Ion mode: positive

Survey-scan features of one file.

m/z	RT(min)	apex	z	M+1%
261.140	0.27	4.6e3	-	-
296.122	0.27	2.9e3	-	-
278.939	0.28	2.3e3	-	-
265.146	0.29	1.0e4	-	-
208.087	0.29	5.9e3	-	-
267.146	0.29	4.6e3	-	-
112.113	0.30	1.8e4	1	6
215.225	0.30	5.9e3	-	-
204.047	0.30	1.2e4	-	-
275.987	0.30	7.3e3	-	-
145.008	0.30	6.7e3	-	-
341.103	0.30	5.7e3	-	-
240.968	0.30	3.1e3	-	-
151.036	0.31	1.9e4	1	16
239.969	0.31	1.6e4	-	-
82.014	0.31	1.4e4	-	-
302.039	0.31	1.4e4	-	-
303.037	0.31	1.3e4	-	-
198.941	0.31	1.3e4	1	17
124.041	0.31	9.4e3	-	-
125.038	0.31	9.2e3	-	-
274.968	0.31	9.1e3	-	-
100.548	0.31	8.2e3	-	-
186.037	0.31	6.6e3	-	-
323.094	0.31	4.4e3	-	-
245.234	0.31	4.3e3	-	-
177.571	0.31	3.9e3	-	-
168.026	0.31	3.9e3	-	-
164.068	0.31	3.8e3	-	-
126.998	0.31	3.7e3	-	-
168.566	0.31	3.6e3	-	-
371.960	0.31	2.4e3	-	-
109.077	0.31	6.8e3	-	-
126.102	0.31	6.1e3	-	-
262.140	0.31	3.3e3	-	-
82.538	0.31	2.6e3	-	-
73.532	0.31	2.6e3	-	-
84.081	0.32	1.3e4	-	-
325.164	0.32	8.5e3	-	-
298.189	0.32	2.4e3	-	-
420.972	0.32	1.8e4	-	-
236.907	0.32	7.4e3	-	-
459.103	0.32	6.9e3	-	-
218.151	0.32	6.5e3	-	-
424.898	0.32	3.7e3	-	-
594.914	0.33	1.8e4	-	-
510.953	0.33	1.8e4	-	-
562.964	0.33	1.7e4	-	-
456.845	0.33	1.1e4	-	-
291.014	0.33	1.1e4	-	-
188.175	0.33	1.0e4	-	-
472.821	0.33	8.7e3	-	-
327.056	0.33	8.5e3	-	-
440.871	0.33	8.3e3	-	-
226.952	0.33	8.1e3	-	-
361.000	0.33	7.3e3	-	-
540.810	0.33	7.2e3	-	-
436.946	0.33	7.2e3	-	-
646.928	0.33	6.8e3	-	-
158.965	0.33	6.5e3	-	-
200.042	0.33	6.2e3	-	-
524.836	0.33	6.1e3	-	-
442.962	0.33	5.3e3	-	-
376.975	0.33	5.2e3	-	-
662.901	0.33	5.1e3	-	-
209.049	0.33	5.1e3	-	-
608.795	0.33	5.1e3	-	-
189.161	0.33	4.9e3	-	-
388.861	0.33	3.8e3	-	-
508.862	0.33	3.7e3	-	-
171.150	0.33	3.6e3	-	-
178.058	0.33	3.1e3	-	-
564.966	0.33	2.4e3	-	-
512.786	0.33	1.7e4	-	-
124.922	0.33	1.7e4	-	-
428.822	0.33	1.6e4	-	-
766.765	0.33	1.6e4	-	-
260.899	0.33	1.5e4	-	-
292.846	0.33	1.5e4	-	-
526.762	0.33	1.5e4	-	-
530.854	0.33	1.4e4	-	-
219.083	0.33	1.3e4	-	-
730.723	0.33	1.3e4	-	-
682.800	0.33	1.2e4	-	-
326.889	0.33	1.2e4	-	-
610.885	0.33	8.0e3	-	-
106.951	0.33	6.4e3	-	-
197.101	0.33	4.7e3	-	-
587.902	0.33	3.0e3	-	-
582.871	0.33	2.3e3	-	-
319.020	0.34	3.6e3	-	-
179.091	0.34	2.9e3	-	-
213.077	0.34	1.4e4	-	-
196.877	0.34	1.4e4	-	-
212.852	0.34	1.4e4	-	-
180.904	0.34	5.2e3	-	-
385.002	0.35	1.7e4	-	-
162.957	0.35	1.2e4	-	-
157.108	0.35	3.5e3	-	-
187.957	0.35	2.9e3	-	-
290.149	0.35	1.7e4	-	-
110.071	0.35	1.7e4	-	-
278.987	0.35	1.6e4	-	-
280.095	0.35	1.4e4	-	-
353.053	0.35	1.2e4	-	-
374.096	0.35	8.7e3	-	-
451.991	0.35	8.5e3	-	-
497.929	0.35	7.9e3	-	-
463.985	0.35	6.9e3	-	-
331.072	0.35	6.3e3	-	-
189.135	0.35	6.2e3	-	-
334.957	0.35	6.1e3	-	-
516.029	0.35	5.5e3	-	-
481.953	0.35	5.1e3	-	-
483.951	0.35	4.6e3	-	-
399.147	0.35	4.5e3	1	31
452.917	0.35	3.6e3	-	-
615.894	0.35	3.2e3	-	-
152.033	0.35	3.2e3	-	-
630.946	0.35	3.2e3	-	-
333.184	0.35	3.2e3	-	-
259.114	0.36	1.8e4	-	-
539.027	0.36	1.7e4	-	-
430.009	0.36	1.6e4	-	-
125.000	0.36	1.3e4	-	-
523.052	0.36	1.2e4	-	-
473.946	0.36	1.1e4	-	-
398.033	0.36	8.3e3	-	-
288.986	0.36	8.2e3	-	-
467.971	0.36	7.4e3	-	-
386.962	0.36	5.4e3	-	-
304.998	0.36	4.5e3	-	-
261.948	0.36	4.4e3	-	-
326.027	0.36	3.9e3	-	-
489.918	0.36	3.9e3	-	-
472.050	0.36	3.8e3	-	-
437.989	0.36	3.7e3	-	-
614.970	0.36	3.5e3	-	-
300.062	0.36	3.4e3	-	-
469.049	0.36	3.1e3	-	-
142.026	0.36	3.0e3	-	-
459.974	0.36	2.5e3	-	-
86.096	0.36	2.4e3	-	-
340.022	0.36	1.9e4	1	7
284.081	0.36	1.3e4	-	-
313.054	0.36	1.3e4	-	-
159.077	0.36	9.2e3	-	-
255.065	0.36	7.9e3	-	-
102.055	0.36	7.8e3	-	-
320.977	0.36	7.0e3	-	-
362.004	0.36	6.7e3	-	-
276.157	0.36	4.6e3	-	-
336.951	0.36	4.4e3	-	-
377.976	0.36	4.0e3	-	-
253.007	0.36	3.7e3	-	-
103.038	0.36	3.7e3	-	-
402.966	0.36	3.4e3	-	-
306.063	0.36	3.3e3	-	-
446.904	0.36	2.9e3	-	-
471.046	0.36	2.8e3	-	-
509.001	0.36	2.7e3	-	-
315.005	0.36	2.5e3	-	-
504.185	0.36	2.4e3	-	-
324.048	0.37	1.6e4	1	7
409.002	0.37	4.5e3	-	-
487.017	0.37	4.4e3	-	-
334.038	0.37	4.3e3	-	-
408.032	0.37	4.3e3	-	-
730.244	0.37	3.2e3	-	-
322.038	0.37	2.8e3	-	-
114.066	0.37	1.4e4	-	-
370.075	0.37	1.1e4	-	-
261.104	0.37	1.0e4	-	-
129.066	0.37	4.4e3	-	-
262.103	0.37	4.0e3	-	-
746.214	0.37	2.6e3	-	-
113.000	0.37	2.3e3	-	-
264.121	0.38	1.5e4	-	-
465.052	0.38	1.3e4	-	-
449.078	0.38	6.9e3	-	-
332.098	0.38	5.7e3	-	-
274.093	0.38	5.1e3	-	-
171.149	0.38	3.8e3	-	-
138.055	0.38	3.6e3	-	-
381.964	0.38	2.9e3	-	-
479.056	0.38	2.9e3	-	-
419.863	0.38	2.5e3	-	-
158.130	0.38	2.3e3	-	-
102.091	0.38	1.4e4	-	-
641.105	0.38	4.8e3	-	-
450.163	0.38	3.8e3	-	-
298.054	0.38	3.3e3	-	-
244.082	0.38	3.2e3	-	-
466.137	0.38	3.2e3	-	-
568.190	0.38	2.9e3	-	-
584.160	0.38	2.3e3	-	-
247.044	0.39	1.8e4	-	-
230.097	0.39	1.6e4	1	23
851.268	0.39	1.0e4	-	-
369.252	0.39	9.8e3	1	24
867.241	0.39	8.5e3	-	-
317.196	0.39	6.7e3	-	-
329.196	0.39	4.5e3	-	-
295.996	0.39	3.7e3	-	-
345.215	0.39	3.5e3	-	-
488.259	0.39	3.1e3	-	-
176.128	0.40	1.8e4	-	-
348.072	0.40	1.7e4	-	-
277.103	0.40	1.3e4	-	-
228.081	0.40	1.1e4	-	-
136.061	0.40	7.8e3	-	-
374.215	0.40	7.5e3	-	-
112.050	0.40	6.4e3	-	-
361.186	0.40	6.0e3	-	-
238.039	0.40	5.7e3	-	-
194.050	0.40	4.9e3	-	-
304.162	0.40	4.6e3	-	-
125.071	0.40	4.5e3	-	-
272.173	0.40	4.5e3	-	-
346.041	0.40	4.5e3	-	-
311.969	0.40	4.3e3	-	-
375.220	0.40	4.1e3	-	-
371.116	0.40	3.9e3	-	-
363.190	0.40	3.8e3	-	-
139.087	0.40	3.6e3	-	-
314.083	0.40	3.3e3	-	-
443.191	0.40	2.9e3	-	-
388.232	0.40	2.8e3	-	-
447.169	0.40	2.4e3	-	-
409.943	0.40	2.4e3	-	-
332.885	0.40	2.4e3	-	-
172.134	0.40	8.2e3	-	-
405.212	0.40	6.8e3	-	-
263.018	0.40	6.5e3	-	-
293.948	0.40	4.0e3	-	-
174.149	0.40	3.9e3	-	-
179.991	0.40	3.8e3	-	-
88.022	0.40	3.6e3	-	-
234.908	0.40	3.6e3	-	-
282.122	0.40	3.5e3	-	-
515.151	0.40	3.0e3	2	43
359.924	0.40	2.8e3	-	-
596.176	0.40	2.5e3	2	48
275.936	0.41	6.1e3	-	-
145.051	0.41	5.4e3	-	-
192.033	0.41	4.8e3	-	-
261.948	0.41	4.2e3	-	-
100.022	0.41	2.6e3	-	-
193.931	0.41	8.0e3	-	-
223.965	0.41	4.8e3	-	-
207.986	0.41	3.5e3	-	-
172.957	0.41	3.0e3	-	-
136.932	0.42	1.9e4	-	-
161.980	0.42	5.8e3	1	15
130.526	0.42	2.8e3	-	-
254.011	0.42	2.5e3	-	-
265.023	0.42	7.7e3	-	-
218.151	0.42	3.6e3	1	15
344.034	0.42	2.6e3	-	-
204.997	0.43	1.4e4	-	-
218.983	0.43	1.0e4	-	-
296.066	0.43	4.0e3	-	-
189.018	0.43	3.2e3	-	-
103.001	0.43	2.5e3	-	-
139.531	0.44	2.5e3	-	-
233.915	0.44	2.9e3	-	-
113.034	0.46	3.9e3	-	-
223.005	0.46	8.0e3	-	-
112.007	0.46	3.6e3	-	-
172.977	0.47	3.1e3	-	-
169.044	0.47	3.6e3	-	-
266.892	0.47	2.9e3	-	-
232.013	0.48	5.8e3	-	-
270.952	0.48	4.4e3	-	-
236.995	0.48	4.0e3	-	-
307.914	0.48	2.3e3	-	-
207.030	0.48	2.6e3	-	-
156.042	0.49	5.6e3	-	-
255.006	0.49	4.3e3	-	-
123.040	0.49	6.1e3	-	-
142.977	0.50	4.4e3	-	-
185.023	0.51	6.0e3	-	-
257.979	0.51	3.1e3	-	-
325.927	0.51	2.5e3	-	-
255.945	0.51	3.7e3	-	-
165.047	0.51	2.6e3	-	-
110.009	0.52	1.2e4	1	15
159.969	0.52	9.9e3	-	-
187.057	0.52	6.0e3	-	-
167.014	0.52	5.2e3	-	-
182.985	0.52	3.2e3	-	-
145.000	0.52	2.9e3	-	-
258.130	0.52	2.6e3	-	-
173.001	0.52	2.4e3	-	-
185.560	0.52	2.3e3	-	-
141.001	0.52	1.6e4	-	-
88.953	0.52	1.5e4	-	-
77.039	0.52	1.1e4	-	-
88.023	0.52	7.1e3	-	-
151.036	0.52	5.8e3	-	-
277.103	0.53	9.4e3	-	-
246.090	0.53	8.1e3	-	-
188.129	0.53	3.2e3	-	-
139.988	0.53	3.0e3	-	-
108.537	0.53	2.8e3	-	-
202.039	0.53	7.2e3	-	-
136.062	0.53	5.5e3	-	-
125.071	0.53	4.2e3	-	-
196.986	0.54	9.4e3	-	-
434.119	0.54	5.5e3	2	38
851.262	0.54	2.8e3	-	-
176.126	0.54	2.7e3	-	-
186.113	0.54	1.6e4	-	-
515.143	0.54	9.9e3	2	46
112.051	0.54	8.2e3	-	-
368.991	0.54	7.3e3	-	-
228.081	0.54	6.1e3	-	-
210.020	0.54	4.5e3	-	-
361.185	0.54	4.0e3	-	-
172.133	0.54	4.0e3	-	-
189.125	0.54	3.2e3	-	-
331.044	0.54	2.7e3	-	-
304.161	0.54	2.6e3	-	-
205.103	0.55	1.6e4	-	-
192.159	0.55	1.3e4	-	-
596.172	0.55	5.7e3	2	54
324.061	0.55	5.0e3	-	-
244.971	0.55	2.7e3	-	-
174.149	0.55	2.4e3	-	-
152.003	0.55	1.9e4	1	6
203.142	0.55	1.4e4	-	-
260.047	0.55	4.9e3	-	-
377.030	0.55	4.5e3	-	-
353.012	0.55	4.0e3	-	-
185.027	0.55	3.7e3	-	-
346.035	0.55	3.1e3	-	-
315.020	0.55	2.6e3	-	-
226.961	0.56	1.7e4	-	-
278.054	0.56	1.7e4	-	-
309.049	0.56	1.5e4	1	9
110.976	0.56	1.3e4	-	-
203.041	0.56	1.2e4	-	-
234.028	0.56	1.2e4	-	-
136.025	0.56	1.1e4	-	-
139.018	0.56	1.0e4	-	-
393.001	0.56	7.8e3	1	10
206.034	0.56	7.7e3	-	-
297.014	0.56	6.1e3	-	-
154.035	0.56	6.0e3	-	-
173.012	0.56	4.6e3	-	-
252.988	0.56	4.3e3	-	-
229.049	0.56	4.1e3	-	-
459.011	0.56	4.0e3	-	-
248.065	0.56	4.0e3	-	-
408.973	0.56	2.9e3	-	-
293.071	0.56	2.8e3	-	-
211.037	0.56	2.4e3	-	-
183.006	0.56	2.3e3	-	-
247.057	0.56	1.0e4	-	-
154.990	0.56	8.1e3	-	-
365.006	0.56	4.3e3	-	-
249.046	0.56	3.7e3	-	-
231.082	0.56	3.6e3	-	-
277.032	0.56	3.3e3	-	-
172.045	0.56	3.3e3	-	-
424.993	0.56	2.7e3	-	-
395.034	0.56	2.3e3	-	-
482.921	0.56	2.3e3	-	-
520.986	0.56	2.3e3	-	-
302.971	0.57	9.5e3	-	-
158.505	0.57	5.9e3	-	-
167.510	0.57	5.6e3	-	-
354.943	0.57	3.1e3	-	-
134.117	0.57	1.1e4	-	-
362.010	0.57	4.3e3	-	-
320.982	0.57	3.2e3	-	-
145.051	0.57	3.2e3	-	-
96.045	0.58	6.1e3	-	-
439.007	0.59	4.1e3	1	19
313.055	0.59	3.0e3	-	-
135.028	0.59	3.0e3	-	-
324.046	0.59	1.2e4	1	14
283.034	0.59	3.0e3	-	-
317.538	0.59	2.9e3	-	-
216.017	0.60	4.7e3	-	-
436.051	0.60	2.5e3	-	-
295.064	0.60	1.4e4	-	-
156.020	0.60	1.1e4	2	14
300.008	0.60	9.0e3	-	-
288.029	0.60	7.6e3	2	22
239.009	0.60	7.1e3	-	-
401.061	0.60	6.2e3	-	-
341.058	0.60	5.2e3	1	35
327.002	0.60	4.5e3	-	-
208.978	0.60	3.5e3	-	-
94.041	0.60	3.5e3	-	-
165.026	0.60	3.1e3	-	-
379.002	0.60	2.8e3	-	-
316.011	0.60	2.7e3	-	-
177.027	0.60	2.7e3	-	-
